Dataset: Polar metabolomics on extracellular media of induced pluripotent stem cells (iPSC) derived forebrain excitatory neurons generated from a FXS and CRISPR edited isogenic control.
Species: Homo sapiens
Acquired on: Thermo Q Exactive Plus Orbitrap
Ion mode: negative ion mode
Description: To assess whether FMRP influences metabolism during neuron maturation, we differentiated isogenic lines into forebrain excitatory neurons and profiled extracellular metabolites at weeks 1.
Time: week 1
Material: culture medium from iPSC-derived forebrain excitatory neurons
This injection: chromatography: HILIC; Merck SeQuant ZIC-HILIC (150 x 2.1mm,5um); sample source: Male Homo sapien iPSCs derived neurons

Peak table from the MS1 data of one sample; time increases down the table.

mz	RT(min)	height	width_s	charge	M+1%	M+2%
84.019	9.56	4.8e4	9	-	-	-
269.116	9.56	4.0e4	12	-	-	-
249.089	9.56	3.9e4	4	-	-	-
141.030	9.56	3.8e4	10	-	-	-
227.106	9.56	3.8e4	19	-	-	-
126.019	9.56	3.7e4	12	-	-	-
222.078	9.56	3.7e4	10	-	-	-
153.066	9.56	3.7e4	6	-	-	-
112.050	9.56	3.6e4	10	-	-	-
227.068	9.56	3.5e4	4	-	-	-
234.100	9.56	3.5e4	4	-	-	-
278.116	9.56	3.4e4	4	-	-	-
115.028	9.56	3.4e4	14	-	-	-
194.996	9.56	3.3e4	13	-	-	-
200.173	9.56	3.2e4	20	-	-	-
187.098	9.56	3.2e4	19	-	-	-
219.175	9.56	3.2e4	49	-	-	-
270.111	9.56	3.1e4	4	-	-	-
177.028	9.56	3.1e4	12	-	-	-
294.111	9.56	3.0e4	12	-	-	-
231.089	9.56	3.0e4	4	-	-	-
235.073	9.56	3.0e4	4	-	-	-
307.151	9.56	1.0e5	13	-	-	-
73.028	9.58	2.1e5	28	-	-	-
99.007	9.58	1.4e5	25	-	-	-
292.961	9.58	1.3e5	21	-	-	-
605.090	9.58	1.1e5	22	1	23	7
835.094	9.58	1.1e5	20	-	-	-
155.035	9.58	9.2e4	25	-	-	-
191.019	9.58	6.2e4	23	-	-	-
94.040	9.58	5.5e4	9	-	-	-
149.035	9.58	5.0e4	13	-	-	-
153.030	9.58	4.3e4	43	-	-	-
95.013	9.61	2.0e5	23	-	-	-
117.020	9.61	9.9e4	10	-	-	-
169.051	9.61	8.4e4	17	-	-	-
143.035	9.61	6.3e4	17	-	-	-
172.070	9.61	5.7e4	9	-	-	-
296.013	9.61	5.3e4	28	-	-	-
139.006	9.61	5.0e4	22	-	-	-
